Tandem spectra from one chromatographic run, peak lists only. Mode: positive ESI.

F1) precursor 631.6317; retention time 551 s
220.022:37%
231.944:27%
287.209:18%
288.928:18%
289.928:19%
324.116:15%
331.105:22%
334.943:26%
335.805:15%
372.092:18%
376.990:26%
387.021:20%
397.803:45%
487.147:31%
529.178:15%
530.138:100%
531.093:21%
540.115:16%
545.118:42%
553.116:28%
587.295:14%
595.147:36%
597.257:45%
603.272:26%
612.291:74%
613.266:36%
614.205:82%
615.260:49%

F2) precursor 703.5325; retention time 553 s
199.053:21%
213.949:24%
227.022:26%
275.897:20%
316.937:35%
332.772:24%
348.940:45%
442.022:20%
470.996:32%
516.522:37%
541.086:29%
593.491:21%
604.149:23%
615.234:41%
620.215:44%
631.298:35%
640.233:100%
640.930:33%
643.460:34%
645.835:38%
657.383:50%
658.160:82%
658.417:36%
659.266:23%
660.298:21%
684.244:55%
685.222:44%
686.233:45%

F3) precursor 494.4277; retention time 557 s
232.898:5%
285.843:28%
296.053:5%
375.991:7%
439.115:5%
457.084:4%
475.272:8%
476.088:100%
477.210:14%
478.225:5%

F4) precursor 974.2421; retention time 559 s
353.990:18%
467.061:18%
494.047:7%
495.120:6%
521.121:5%
539.047:4%
560.173:5%
567.207:100%
568.189:37%
600.179:5%
642.159:7%
643.270:6%
645.350:6%
659.246:6%
660.138:6%
661.237:20%
662.150:7%
676.202:5%
678.268:6%
680.320:25%
681.431:6%
833.419:4%
928.396:6%
929.389:8%
954.433:13%
955.338:11%
956.490:11%
957.362:5%

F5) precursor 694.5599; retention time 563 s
567.253:61%
568.194:21%
569.260:4%
581.225:100%
582.207:37%
583.154:5%
662.250:4%

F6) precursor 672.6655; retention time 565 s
210.054:3%
214.040:23%
228.058:13%
427.066:10%
441.065:13%
442.081:3%
444.929:3%
459.089:7%
527.139:4%
638.276:10%
654.343:100%
655.295:32%
656.296:11%

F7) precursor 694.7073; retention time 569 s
567.207:36%
568.211:13%
581.252:100%
582.201:37%
583.185:6%

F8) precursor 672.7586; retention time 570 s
214.004:26%
214.992:3%
228.010:12%
313.982:3%
427.039:9%
441.057:9%
442.089:4%
444.931:7%
451.002:3%
459.040:4%
528.141:3%
598.212:5%
638.321:17%
639.237:6%
654.283:100%
655.333:43%
656.239:55%

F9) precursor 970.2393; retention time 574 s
312.029:5%
314.109:5%
425.054:33%
425.979:5%
427.061:12%
428.148:3%
525.135:13%
556.244:13%
557.257:6%
570.179:4%
597.824:3%
598.250:63%
599.251:21%
600.186:3%
638.305:100%
639.258:31%
640.283:7%
655.689:3%
656.288:81%
657.293:31%
658.188:6%
934.211:4%
934.496:4%
968.649:3%

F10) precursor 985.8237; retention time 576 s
314.276:7%
427.056:6%
441.076:12%
443.102:18%
444.965:7%
457.104:8%
458.977:14%
515.179:5%
541.127:6%
543.195:5%
624.246:16%
638.268:6%
652.351:52%
653.325:12%
654.303:100%
655.325:31%
670.325:62%
671.322:24%
671.933:22%
672.304:87%
673.250:17%
923.309:7%
948.396:9%
950.406:9%
965.582:6%
966.526:6%
967.450:11%
968.498:9%

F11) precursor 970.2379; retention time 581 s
298.329:13%
488.058:17%
497.156:17%
526.104:13%
570.395:11%
597.941:22%
598.362:34%
600.054:14%
638.244:49%
639.318:20%
640.287:20%
655.321:11%
656.237:54%
657.262:33%
659.175:12%
837.553:11%
862.211:14%
888.384:19%
889.505:15%
933.421:18%
933.628:12%
934.354:87%
934.920:13%
935.394:39%
950.411:23%
952.433:30%
953.380:15%
968.702:100%

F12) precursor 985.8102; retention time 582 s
383.022:32%
427.034:37%
443.053:20%
457.139:18%
516.074:24%
520.989:20%
599.124:22%
624.231:73%
624.405:27%
625.271:30%
652.262:21%
653.024:24%
654.302:36%
669.281:23%
670.261:21%
672.348:100%
673.090:22%
676.350:25%
924.304:21%
926.324:19%
940.273:27%
940.504:32%
948.376:21%
950.419:37%
966.434:40%
967.387:63%
968.279:37%
968.459:41%

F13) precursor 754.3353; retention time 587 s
228.030:6%
383.025:31%
427.030:29%
428.007:12%
483.031:28%
484.165:14%
485.035:6%
596.233:89%
597.120:18%
597.295:7%
618.250:7%
624.041:11%
624.383:15%
625.237:8%
626.214:7%
652.231:9%
652.977:7%
653.345:17%
654.236:100%
655.223:25%
670.222:21%
670.486:7%
671.285:14%
671.931:9%
672.255:62%
672.898:8%
673.317:24%
736.390:6%

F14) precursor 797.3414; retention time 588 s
347.971:18%
350.991:19%
365.999:19%
367.999:28%
397.983:38%
399.946:87%
400.984:22%
422.017:17%
484.332:19%
599.195:19%
685.249:16%
687.270:28%
697.355:17%
715.239:25%
716.289:41%
719.383:25%
733.029:34%
737.219:22%
738.198:18%
747.269:55%
762.313:17%
765.298:93%
766.232:37%
777.426:31%
778.190:30%
778.490:17%
779.315:100%
780.347:72%

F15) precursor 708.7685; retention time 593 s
581.208:100%
582.226:37%
583.243:8%
595.239:47%
596.211:12%
597.219:3%
676.325:4%

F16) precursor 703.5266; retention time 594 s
226.928:12%
227.941:15%
264.835:16%
277.049:12%
286.085:22%
303.147:15%
305.022:11%
309.919:32%
327.901:23%
355.897:11%
373.923:12%
376.940:13%
400.084:12%
445.208:17%
504.118:12%
522.166:40%
528.294:18%
529.077:16%
545.990:15%
549.178:13%
560.380:22%
653.206:41%
657.183:17%
683.712:15%
684.296:36%
685.320:37%
686.369:100%
687.257:31%

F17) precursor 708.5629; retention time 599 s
234.972:7%
266.053:7%
288.865:10%
303.897:7%
350.022:7%
350.865:8%
363.030:7%
377.084:12%
386.054:7%
427.105:8%
434.209:8%
436.041:6%
523.228:8%
579.241:13%
581.195:100%
582.176:76%
583.107:7%
595.306:25%
596.281:9%
601.087:7%
607.287:8%
608.241:9%
650.166:8%
661.276:7%
664.312:12%
678.413:14%
690.259:12%
706.488:7%

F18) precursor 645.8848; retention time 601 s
199.938:9%
217.973:28%
268.962:8%
269.943:7%
286.970:9%
303.112:58%
304.143:13%
324.930:6%
341.119:7%
359.160:27%
362.954:15%
377.155:18%
400.089:7%
428.088:19%
430.098:7%
459.120:8%
481.189:16%
499.291:14%
500.223:7%
513.200:5%
601.389:6%
609.320:6%
610.228:12%
611.310:8%
627.321:42%
628.330:100%
629.256:42%
630.313:8%

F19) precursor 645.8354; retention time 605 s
217.963:26%
219.001:4%
268.913:10%
286.971:9%
288.870:7%
303.132:42%
304.052:5%
341.117:6%
359.066:17%
360.168:7%
362.930:8%
377.122:15%
400.086:12%
401.076:5%
428.171:20%
429.181:7%
458.992:11%
481.005:4%
482.247:4%
499.157:15%
500.203:8%
501.146:4%
599.298:6%
609.243:4%
610.263:7%
627.356:43%
628.313:100%
629.251:35%

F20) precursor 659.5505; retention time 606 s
214.035:8%
215.025:4%
232.019:27%
282.952:8%
301.066:4%
303.154:50%
304.026:7%
359.099:21%
360.078:5%
377.149:15%
378.179:4%
400.128:8%
410.082:7%
411.093:4%
428.121:21%
429.121:5%
450.996:4%
495.152:11%
513.202:16%
514.236:4%
612.205:13%
613.216:6%
623.317:4%
624.324:8%
625.348:7%
641.346:33%
642.309:100%
643.292:31%

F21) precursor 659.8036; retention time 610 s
213.971:8%
215.028:5%
231.979:23%
282.987:10%
301.002:5%
303.087:40%
304.062:7%
359.096:20%
360.140:4%
377.056:17%
378.004:4%
382.106:4%
400.130:12%
410.149:4%
428.148:19%
429.160:4%
451.007:7%
495.183:10%
496.185:3%
511.201:4%
513.200:22%
514.181:4%
623.299:3%
624.290:8%
641.370:25%
642.320:100%
643.290:40%
644.259:5%

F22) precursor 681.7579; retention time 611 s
254.018:6%
305.044:5%
305.923:4%
331.927:7%
348.956:10%
360.088:4%
404.972:14%
449.202:5%
450.135:6%
467.171:5%
493.291:4%
534.249:23%
535.239:47%
536.291:15%
537.287:7%
553.248:92%
554.283:28%
555.289:18%
566.237:4%
594.325:8%
636.331:100%
637.316:39%
638.349:25%
653.448:6%
663.388:6%
664.306:100%
665.307:32%
666.362:18%

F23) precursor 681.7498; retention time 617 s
233.866:11%
258.897:11%
341.334:10%
424.051:31%
451.196:10%
466.051:11%
466.917:16%
469.179:15%
535.340:58%
536.187:15%
537.164:17%
549.121:15%
553.295:38%
555.230:45%
555.501:13%
567.114:39%
577.147:10%
598.228:14%
636.325:90%
637.285:31%
638.292:72%
662.360:21%
662.642:13%
664.270:100%
664.471:22%
665.301:19%
666.307:49%
667.316:15%

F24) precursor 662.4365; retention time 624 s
218.013:12%
236.041:4%
336.025:92%
337.018:19%
338.025:4%
354.021:11%
449.079:38%
450.075:6%
549.165:100%
550.160:25%
551.158:5%
642.276:4%

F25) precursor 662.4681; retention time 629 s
218.023:15%
303.189:3%
335.991:98%
336.972:21%
337.993:4%
354.025:10%
449.072:32%
450.075:11%
467.096:3%
549.181:100%
550.160:26%
551.221:4%
642.312:11%
643.272:4%

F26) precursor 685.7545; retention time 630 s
196.051:12%
214.058:6%
427.081:5%
527.243:4%
640.328:100%
641.252:32%
642.239:4%

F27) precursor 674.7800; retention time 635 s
201.002:11%
228.942:10%
247.003:56%
298.013:16%
303.089:66%
304.082:7%
359.209:11%
377.095:16%
400.085:10%
402.190:7%
410.044:11%
428.087:43%
430.069:13%
495.270:15%
496.278:8%
497.039:8%
513.179:46%
514.194:14%
515.134:13%
520.286:16%
628.315:10%
630.422:7%
638.304:10%
646.422:7%
656.298:100%
657.275:20%
658.187:9%
658.392:11%

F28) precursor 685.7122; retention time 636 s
196.078:13%
214.041:4%
427.106:4%
495.254:3%
527.148:3%
541.244:9%
542.323:4%
640.312:100%
641.235:37%
642.274:5%

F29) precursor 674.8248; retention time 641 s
229.018:13%
231.943:12%
244.965:11%
247.002:74%
247.916:11%
269.896:21%
285.207:11%
297.895:16%
303.118:32%
304.190:12%
332.928:12%
359.079:30%
377.127:25%
411.030:29%
428.123:35%
467.235:14%
495.176:21%
513.231:70%
520.227:14%
521.091:10%
541.354:13%
585.195:14%
655.037:10%
655.950:28%
656.338:100%
657.342:23%
657.673:12%
658.346:48%

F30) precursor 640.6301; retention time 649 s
186.024:5%
196.025:100%
196.993:8%
214.012:51%
214.997:6%
314.007:3%
314.946:3%
345.112:3%
409.040:3%
427.030:40%
428.045:9%
444.771:7%
527.096:32%
528.130:16%
612.174:13%
613.347:6%
622.197:3%

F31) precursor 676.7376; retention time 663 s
218.039:14%
232.038:6%
236.037:5%
336.041:90%
337.031:20%
338.017:4%
350.023:46%
351.044:11%
354.028:9%
368.033:5%
449.090:14%
450.080:3%
463.087:32%
464.084:7%
481.065:3%
549.180:47%
550.213:8%
551.288:3%
563.197:100%
564.197:31%
565.275:7%

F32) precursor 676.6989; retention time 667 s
217.991:10%
232.022:8%
236.053:3%
336.015:94%
337.003:18%
350.013:50%
351.055:12%
354.017:11%
368.039:7%
449.051:16%
450.055:4%
463.127:29%
464.137:6%
481.071:3%
549.190:51%
550.210:12%
563.178:100%
564.226:24%
565.224:6%

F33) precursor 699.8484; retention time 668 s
196.057:6%
210.067:12%
214.081:3%
541.246:3%
626.416:3%
654.336:100%
655.261:34%
656.232:6%

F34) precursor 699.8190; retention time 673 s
196.062:6%
210.034:11%
214.030:5%
441.067:3%
527.198:3%
541.181:3%
626.328:3%
654.321:100%
655.274:37%
656.310:5%

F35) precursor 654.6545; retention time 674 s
186.033:8%
196.036:85%
197.013:12%
199.956:6%
210.014:100%
211.038:9%
214.006:44%
215.081:8%
227.971:23%
314.057:8%
412.707:4%
426.871:3%
427.091:11%
441.030:27%
442.055:10%
444.957:3%
459.088:3%
527.126:29%
528.275:12%
541.176:44%
542.149:6%
626.267:30%
627.332:9%

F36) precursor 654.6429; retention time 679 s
186.020:10%
196.000:94%
197.081:8%
199.875:4%
210.020:100%
211.015:13%
214.013:61%
228.061:32%
313.956:8%
328.960:4%
358.902:4%
404.084:4%
413.005:4%
427.001:11%
441.097:30%
442.035:16%
444.991:3%
458.995:7%
459.242:3%
527.176:25%
528.121:13%
529.087:5%
541.147:38%
542.113:12%
626.257:33%
627.360:3%

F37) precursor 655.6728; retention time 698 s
213.052:4%
249.021:4%
250.043:5%
251.049:7%
269.068:4%
291.101:6%
375.138:100%
376.119:27%
377.141:24%
378.135:4%
393.124:56%
394.120:12%

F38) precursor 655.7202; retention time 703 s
192.898:3%
195.058:4%
195.957:5%
212.976:5%
250.015:3%
251.064:7%
252.099:5%
291.066:4%
305.017:3%
375.133:100%
376.112:24%
377.180:15%
378.129:6%
393.101:39%
394.085:10%
527.188:3%
542.399:3%
636.371:4%
637.181:5%
639.350:4%

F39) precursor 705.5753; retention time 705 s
313.067:100%
314.087:10%
347.016:5%
353.078:5%
367.010:13%
368.041:7%
375.137:10%
393.932:5%
409.035:8%
535.171:5%
559.199:8%
560.257:8%
579.225:8%
604.272:5%
616.303:7%
618.434:6%
647.395:5%
650.241:5%
657.413:5%
659.356:7%
661.358:10%
670.374:8%
677.444:8%
685.566:10%
686.309:10%
687.514:26%
688.375:21%
689.355:5%

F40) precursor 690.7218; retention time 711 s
218.037:5%
232.023:16%
249.991:3%
336.007:47%
337.033:8%
350.032:83%
351.045:21%
353.991:7%
367.990:13%
369.032:4%
410.054:4%
463.104:27%
464.074:9%
477.119:11%
478.154:5%
563.215:100%
564.221:26%
577.207:62%
578.211:13%

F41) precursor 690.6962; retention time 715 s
217.999:7%
232.035:17%
336.013:51%
337.025:10%
350.040:98%
351.018:17%
353.997:6%
368.059:12%
463.125:27%
464.073:7%
477.121:13%
478.158:3%
563.222:100%
564.165:20%
565.238:4%
577.233:49%
578.203:15%

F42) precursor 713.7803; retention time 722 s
210.041:18%
211.076:3%
228.045:4%
441.068:3%
668.340:100%
669.271:32%
670.264:4%

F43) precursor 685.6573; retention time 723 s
666.325:3%
666.633:18%
667.372:4%
667.742:8%
668.348:100%
669.319:42%

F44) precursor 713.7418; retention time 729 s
210.045:11%
227.990:3%
668.349:100%
669.294:31%
670.317:5%

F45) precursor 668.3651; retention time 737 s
210.049:8%
227.992:7%
278.972:3%
307.942:4%
334.968:5%
386.999:3%
389.940:7%
399.075:5%
411.007:3%
424.137:3%
535.224:4%
553.260:100%
554.208:36%
555.267:32%
556.159:9%
556.397:4%
585.062:5%
586.950:4%
592.545:4%
606.388:4%
638.459:4%
648.409:5%
649.462:6%
650.331:7%
652.603:4%
668.367:3%

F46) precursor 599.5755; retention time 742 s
298.970:5%
316.900:19%
317.984:7%
537.209:4%
581.265:100%
582.260:40%
583.266:9%

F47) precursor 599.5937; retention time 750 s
254.909:4%
298.920:4%
311.167:3%
316.922:34%
317.892:7%
509.137:4%
537.243:18%
538.319:4%
581.222:100%
582.272:51%
583.167:7%

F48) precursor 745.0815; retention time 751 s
282.978:31%
316.915:46%
327.094:18%
332.920:26%
446.967:17%
449.180:23%
463.137:17%
483.141:49%
484.057:21%
587.331:29%
588.210:20%
600.272:14%
602.383:52%
602.609:18%
603.328:15%
655.306:14%
664.403:40%
665.339:16%
681.351:42%
683.414:44%
684.286:20%
685.300:15%
699.348:49%
725.333:100%
726.386:41%
727.408:100%
728.420:51%
729.422:15%

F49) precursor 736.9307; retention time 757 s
296.111:9%
324.164:9%
353.140:29%
371.096:8%
380.163:8%
422.093:20%
423.068:8%
440.157:13%
451.976:21%
453.954:29%
455.016:12%
478.309:13%
488.233:7%
496.326:15%
582.472:8%
622.594:9%
640.536:34%
641.507:13%
654.386:16%
655.293:8%
690.557:12%
691.510:8%
700.573:16%
701.609:7%
716.496:8%
718.589:100%
719.629:43%
720.449:11%

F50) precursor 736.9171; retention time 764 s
238.977:19%
296.154:24%
334.930:20%
377.176:18%
422.117:21%
430.209:26%
439.928:20%
451.811:37%
452.946:91%
454.003:40%
454.970:29%
496.340:18%
574.463:19%
597.327:21%
615.380:24%
638.428:19%
642.294:19%
654.276:87%
655.364:64%
687.386:23%
688.341:25%
693.335:34%
695.187:19%
700.715:19%
707.404:21%
718.593:100%
719.567:62%
720.575:66%

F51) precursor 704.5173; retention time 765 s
232.044:14%
349.986:70%
351.013:13%
368.023:9%
463.078:10%
475.171:6%
477.099:19%
502.204:18%
503.175:11%
515.190:7%
517.158:7%
545.253:6%
563.292:7%
577.235:73%
578.195:17%
585.249:20%
586.298:6%
597.281:16%
598.319:7%
603.292:8%
615.269:100%
616.280:31%
617.311:19%
667.349:8%
684.559:9%
685.431:64%
686.405:26%
687.499:10%

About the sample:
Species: Fungi
Acquired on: amaZon X
Preparation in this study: Crude extracts of fungal strains in pure culture analysed by UPLC-ESI-MS/MS on an amaZon X ion trap.
Setting: root endosphere isolate
Material: crude extract of pure fungal culture
Method: UPLC-ESI-MS/MS, amaZon X
Data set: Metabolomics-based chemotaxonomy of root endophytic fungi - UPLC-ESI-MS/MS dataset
